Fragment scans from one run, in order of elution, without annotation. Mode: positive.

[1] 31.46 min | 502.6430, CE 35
    327.259   24
    364.038   29
    401.150   24
    415.755   32
    456.100   100
    458.191   70
    459.848   37
    478.992   38
    485.253   24
    486.936   62

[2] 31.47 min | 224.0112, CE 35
    152.052   8
    152.913   7
    182.962   100
    200.813   11
    205.103   6
    206.188   5
    207.160   21

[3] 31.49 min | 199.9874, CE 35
    158.878   100

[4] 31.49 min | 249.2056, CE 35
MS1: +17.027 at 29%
    100.968   5
    114.931   34
    116.957   10
    172.989   100
    175.195   7
    231.006   12

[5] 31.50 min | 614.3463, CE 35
    308.355   27
    382.302   26
    476.557   32
    501.417   22
    512.076   19
    528.424   52
    570.140   100
    578.193   28
    583.003   22
    596.339   49

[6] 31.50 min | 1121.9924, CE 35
    778.212   8
    779.182   6
    790.049   10
    858.063   6
    878.003   30
    879.158   11
    890.123   51
    891.275   10
    990.154   100
    991.273   25

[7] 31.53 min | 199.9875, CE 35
    158.955   100

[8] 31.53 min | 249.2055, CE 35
    114.840   42
    116.997   9
    172.995   100
    174.904   10
    193.028   6
    203.032   6
    231.065   18

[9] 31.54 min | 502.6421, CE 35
    351.847   45
    385.132   46
    457.141   68
    461.030   32
    462.044   100
    465.140   23
    467.048   29
    474.657   22
    475.928   51
    478.911   30

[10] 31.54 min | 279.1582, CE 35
    149.015   26
    166.991   20
    204.883   100
    237.840   6
    255.843   5
    261.154   10

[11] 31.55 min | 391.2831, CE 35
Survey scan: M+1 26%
    149.057   100
    150.053   47
    166.932   22
    168.053   19
    258.286   7
    278.908   19
    280.030   50
    350.977   15
    373.689   9
    374.920   18

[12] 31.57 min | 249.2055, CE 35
    100.921   9
    114.955   27
    117.017   13
    173.082   100
    174.953   10
    207.871   5
    230.997   12

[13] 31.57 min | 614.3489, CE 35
    367.170   16
    521.898   27
    544.771   17
    567.922   73
    573.050   73
    583.802   16
    584.411   30
    588.005   24
    595.820   100
    600.160   16

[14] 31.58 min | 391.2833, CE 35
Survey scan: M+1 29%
    149.015   100
    150.120   38
    166.903   18
    168.114   13
    279.220   14
    279.989   15
    333.158   10
    370.334   12
    374.978   27
    383.717   12

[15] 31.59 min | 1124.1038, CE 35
    1087.738   100
    1105.915   100

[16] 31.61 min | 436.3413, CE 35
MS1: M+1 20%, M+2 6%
    148.937   5
    391.016   100

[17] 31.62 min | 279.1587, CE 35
    149.010   23
    166.975   30
    204.883   100
    236.940   7
    237.938   13
    251.095   5
    260.960   9

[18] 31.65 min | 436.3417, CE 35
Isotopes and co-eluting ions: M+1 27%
    149.009   7
    278.878   7
    391.051   100
    394.897   7
    417.959   6

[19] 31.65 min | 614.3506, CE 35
    434.061   37
    513.334   40
    535.198   28
    567.695   100
    569.002   53
    570.864   90
    586.829   51
    588.808   43
    596.260   71
    597.032   37

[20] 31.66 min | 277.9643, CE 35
    152.092   6
    235.234   100
    236.992   44
    259.935   5

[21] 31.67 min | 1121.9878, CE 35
    666.474   8
    765.978   8
    778.000   12
    790.028   12
    878.165   39
    890.177   38
    891.260   12
    990.172   100
    991.143   33
    1007.976   7

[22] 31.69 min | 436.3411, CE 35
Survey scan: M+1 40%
    149.009   5
    279.137   5
    390.463   22
    391.124   100

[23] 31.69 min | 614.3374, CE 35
    467.000   18
    525.256   50
    534.728   36
    538.423   52
    554.776   49
    572.568   26
    577.713   77
    583.544   100
    595.683   55
    596.959   85

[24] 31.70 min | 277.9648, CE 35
    235.173   100
    236.084   21
    236.863   42
    254.716   8
    260.070   18

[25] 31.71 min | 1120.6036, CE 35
    989.351   100
    990.124   57

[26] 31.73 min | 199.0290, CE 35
    68.926   15
    80.955   16
    83.029   26
    95.083   19
    96.921   32
    106.978   13
    111.058   21
    114.000   13
    121.049   16
    157.995   100

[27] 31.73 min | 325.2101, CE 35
    268.165   66
    269.173   100

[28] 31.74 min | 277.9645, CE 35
    198.994   4
    231.087   4
    232.052   7
    233.239   6
    235.212   100
    237.038   51
    260.258   24
    270.014   5

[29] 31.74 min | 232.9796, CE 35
    176.974   6
    191.795   100
    209.813   15
    215.145   4
    217.966   16

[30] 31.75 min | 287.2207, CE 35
    155.158   14
    189.205   11
    213.135   9
    224.993   44
    227.012   10
    240.978   11
    245.934   100
    263.899   9
    269.250   77
    270.169   18

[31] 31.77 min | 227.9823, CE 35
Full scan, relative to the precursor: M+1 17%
    186.874   100

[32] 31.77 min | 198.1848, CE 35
    69.051   45
    81.001   33
    83.017   77
    93.028   39
    97.109   66
    106.994   48
    111.089   31
    121.143   51
    156.844   100
    180.159   31

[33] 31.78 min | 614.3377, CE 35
    227.080   23
    373.235   26
    505.999   24
    514.721   38
    560.825   20
    568.084   100
    595.928   58
    596.594   38
    599.680   53
    604.735   78

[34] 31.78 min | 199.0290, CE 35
    68.934   12
    80.973   13
    83.061   24
    93.007   11
    95.064   10
    97.046   29
    107.074   13
    111.115   15
    121.018   11
    157.939   100

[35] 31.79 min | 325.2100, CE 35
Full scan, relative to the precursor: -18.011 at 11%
    268.168   39
    269.271   100

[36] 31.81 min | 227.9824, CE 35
    186.826   100

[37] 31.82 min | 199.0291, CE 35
    68.938   13
    80.937   13
    82.981   25
    94.941   12
    96.978   27
    106.958   15
    111.047   17
    121.105   12
    128.149   10
    157.973   100

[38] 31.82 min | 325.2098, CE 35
    268.145   39
    269.177   100

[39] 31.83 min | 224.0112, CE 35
    145.059   6
    152.024   10
    152.988   21
    182.838   100
    200.854   11
    205.158   9
    206.082   6
    207.110   31
    208.148   13

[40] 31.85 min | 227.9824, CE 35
    186.946   100

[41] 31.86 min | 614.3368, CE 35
    319.322   22
    485.923   30
    486.978   25
    492.171   24
    527.008   44
    567.580   42
    569.750   39
    574.076   58
    593.816   22
    596.084   100

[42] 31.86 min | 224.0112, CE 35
    151.958   10
    153.091   14
    182.886   100
    195.183   7
    200.933   10
    205.161   12
    206.165   15
    207.109   40
    208.036   9
    208.926   9

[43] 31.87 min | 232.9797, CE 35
    191.813   100
    209.854   19
    218.008   15

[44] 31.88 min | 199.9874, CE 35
    158.853   100

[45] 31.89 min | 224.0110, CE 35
    149.126   4
    151.992   6
    165.128   5
    182.962   100
    196.207   5
    200.978   10
    205.204   5
    207.099   22
    208.036   11

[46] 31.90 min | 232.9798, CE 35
    191.906   100
    209.803   16
    218.006   11

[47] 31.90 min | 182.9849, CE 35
    141.929   100

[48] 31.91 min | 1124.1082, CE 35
    565.051   48
    779.347   50
    879.330   59
    892.053   100
    990.999   49
    991.873   78
    1111.750   97

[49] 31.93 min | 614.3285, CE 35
    410.035   20
    541.477   38
    562.207   22
    568.004   45
    570.047   21
    572.104   14
    590.359   13
    595.676   28
    602.441   100
    604.044   60

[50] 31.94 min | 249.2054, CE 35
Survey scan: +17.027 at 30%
    101.010   4
    114.978   30
    117.070   7
    172.936   100
    175.051   8
    193.041   5
    207.874   5
    231.157   9

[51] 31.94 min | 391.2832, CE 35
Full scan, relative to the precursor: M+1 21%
    148.983   100
    150.008   74
    166.945   18
    279.014   29
    280.097   30
    346.056   11
    350.816   13
    355.726   14
    365.108   17
    387.953   12

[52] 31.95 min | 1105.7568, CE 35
    1105.412   100

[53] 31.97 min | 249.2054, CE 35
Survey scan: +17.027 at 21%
    101.055   7
    114.922   29
    116.947   11
    172.928   100
    174.924   9
    193.160   6
    231.011   11

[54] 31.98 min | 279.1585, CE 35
    148.998   28
    166.997   27
    200.996   6
    204.914   100
    237.204   6
    238.001   12
    256.102   6
    261.068   16

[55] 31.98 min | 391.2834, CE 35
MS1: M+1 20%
    148.994   100
    149.929   32
    167.084   25
    168.014   19
    260.818   11
    279.843   48
    347.297   14
    350.878   16
    356.303   10
    373.667   11

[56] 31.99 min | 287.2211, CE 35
    124.947   8
    157.073   11
    162.930   8
    175.190   10
    186.980   13
    190.195   10
    213.176   14
    225.038   31
    243.156   12
    246.010   100

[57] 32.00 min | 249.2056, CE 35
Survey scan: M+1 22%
    100.924   5
    115.008   32
    116.907   9
    173.129   100
    174.852   10
    193.109   6
    230.930   9

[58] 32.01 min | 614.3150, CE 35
    461.810   37
    551.155   48
    554.459   28
    555.062   47
    559.805   94
    572.461   77
    577.919   28
    595.233   87
    596.257   100
    612.579   34

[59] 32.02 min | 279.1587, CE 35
    149.048   34
    166.965   20
    204.943   100
    238.067   10
    261.056   12

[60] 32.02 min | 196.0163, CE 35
    138.041   100
    139.140   17
    151.955   11
    154.957   75
    162.959   5
    177.197   5
    178.089   10

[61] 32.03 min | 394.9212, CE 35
    311.129   71
    322.102   38
    325.145   39
    339.209   63
    349.266   90
    359.082   70
    367.040   46
    377.027   100
    379.149   46
    385.331   58

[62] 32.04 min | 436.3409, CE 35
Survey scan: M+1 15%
    391.070   100
    394.659   6

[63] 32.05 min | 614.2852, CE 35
    470.283   17
    535.972   11
    563.831   13
    565.951   44
    577.678   100
    585.328   17
    595.945   39
    597.292   60
    598.937   19
    605.531   18

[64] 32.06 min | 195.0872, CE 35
    88.906   5
    133.075   9
    137.990   100
    151.072   5
    177.130   8

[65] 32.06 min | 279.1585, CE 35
    149.014   38
    166.850   24
    201.054   6
    204.800   100
    237.943   12
    255.719   6
    261.107   17

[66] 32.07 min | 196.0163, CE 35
    110.033   6
    133.040   5
    138.038   100
    139.037   13
    151.102   4
    154.932   73
    172.928   4
    178.147   9

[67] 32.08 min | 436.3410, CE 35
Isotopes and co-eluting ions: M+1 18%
    148.840   6
    391.210   100
    418.888   5

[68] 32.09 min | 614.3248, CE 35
    444.412   17
    524.808   37
    557.915   16
    569.032   21
    578.593   29
    586.778   23
    596.155   100
    596.948   21
    598.854   29
    605.795   44

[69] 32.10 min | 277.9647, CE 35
    231.253   15
    232.768   10
    233.869   5
    235.168   100
    236.101   34
    236.966   46
    249.917   6
    257.950   5
    260.113   14

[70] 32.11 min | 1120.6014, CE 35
    990.344   100
    1058.284   46

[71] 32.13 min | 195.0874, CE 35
    88.974   6
    133.073   5
    137.984   100
    151.144   6
    177.054   10

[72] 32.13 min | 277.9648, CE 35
    202.963   7
    206.190   7
    232.134   8
    235.213   100
    236.272   30
    236.977   91
    249.275   13
    256.281   7
    259.200   20
    260.086   7

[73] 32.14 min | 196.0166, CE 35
    109.993   4
    138.032   100
    139.035   16
    154.905   55
    178.080   8

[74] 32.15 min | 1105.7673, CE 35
    1016.666   100
    1087.842   54

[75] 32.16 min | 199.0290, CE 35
    68.972   12
    80.893   14
    83.064   25
    93.027   9
    95.040   11
    97.069   22
    106.975   17
    111.094   15
    121.080   13
    157.981   100

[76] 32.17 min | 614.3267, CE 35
    266.890   23
    306.932   21
    347.332   20
    492.901   60
    542.734   36
    572.919   64
    578.057   100
    588.217   28
    596.203   87
    605.646   30

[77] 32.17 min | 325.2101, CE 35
    268.200   53
    269.180   100

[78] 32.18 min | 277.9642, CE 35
    189.040   4
    220.971   4
    235.177   100
    237.093   47
    241.983   5
    254.820   4
    259.199   9
    264.918   5

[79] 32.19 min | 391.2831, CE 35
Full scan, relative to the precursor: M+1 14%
    149.003   100
    149.986   74
    166.909   47
    167.893   17
    278.784   22
    279.841   17
    329.032   11
    350.933   15
    370.833   20
    374.376   11

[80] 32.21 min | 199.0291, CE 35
    68.961   12
    80.947   14
    83.026   21
    93.024   15
    95.022   14
    96.978   26
    106.986   13
    111.077   17
    121.008   12
    157.912   100

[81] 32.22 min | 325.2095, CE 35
    268.183   53
    269.183   100
    307.144   5

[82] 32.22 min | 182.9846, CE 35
    141.850   100

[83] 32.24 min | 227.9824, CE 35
    186.967   100

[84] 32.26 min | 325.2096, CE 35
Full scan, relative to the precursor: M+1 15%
    268.155   39
    269.269   100

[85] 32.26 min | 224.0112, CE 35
    152.125   5
    153.072   13
    178.207   6
    182.894   100
    200.785   11
    206.038   6
    207.049   24
    208.060   12

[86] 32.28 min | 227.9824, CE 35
    186.945   100

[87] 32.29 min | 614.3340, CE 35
    345.202   23
    450.098   12
    485.889   16
    524.046   17
    568.162   13
    577.825   10
    580.050   24
    596.063   100
    597.492   7
    605.372   46

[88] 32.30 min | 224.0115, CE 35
    152.073   15
    152.981   11
    180.027   6
    182.974   100
    196.063   4
    205.055   11
    206.016   11
    207.190   21

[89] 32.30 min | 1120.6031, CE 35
    679.032   100
    878.268   56
    890.401   26
    1038.004   37
    1102.039   21

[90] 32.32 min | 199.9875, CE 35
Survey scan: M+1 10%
    158.969   100

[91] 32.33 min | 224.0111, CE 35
    152.188   8
    153.184   28
    182.910   100
    196.120   9
    201.011   8
    205.015   7
    207.131   19
    208.177   15

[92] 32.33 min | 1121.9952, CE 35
    666.338   9
    767.093   7
    778.127   8
    790.134   7
    878.111   21
    890.228   27
    891.231   5
    970.058   6
    990.066   100
    990.999   10

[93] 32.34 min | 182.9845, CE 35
    141.837   100

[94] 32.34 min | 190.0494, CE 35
    144.917   9
    146.051   4
    148.926   100
    171.963   44
    172.856   4

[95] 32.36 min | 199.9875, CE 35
    158.856   100

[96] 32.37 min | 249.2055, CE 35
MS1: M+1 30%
    100.990   8
    115.036   22
    117.010   11
    172.993   100
    174.994   11
    193.091   6
    203.038   7
    230.973   9

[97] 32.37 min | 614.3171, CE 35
    394.714   20
    521.219   69
    568.062   38
    572.973   27
    576.742   12
    578.813   35
    591.166   28
    595.933   100
    596.600   45
    597.235   31

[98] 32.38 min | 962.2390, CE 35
    684.096   19
    872.663   35
    888.520   28
    898.799   62
    915.677   88
    916.991   34
    918.551   100
    934.211   64
    944.258   74
    951.748   59

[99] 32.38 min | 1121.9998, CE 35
    666.288   4
    778.238   10
    790.148   9
    878.073   43
    879.168   12
    890.176   32
    990.090   100
    991.309   23
    1098.109   5

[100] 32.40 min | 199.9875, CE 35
    158.842   100

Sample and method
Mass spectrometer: LTQ-FT (Thermo Fisher Scientific)
Sample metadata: blank injection
Project: LC-MS analysis of parsley
Repository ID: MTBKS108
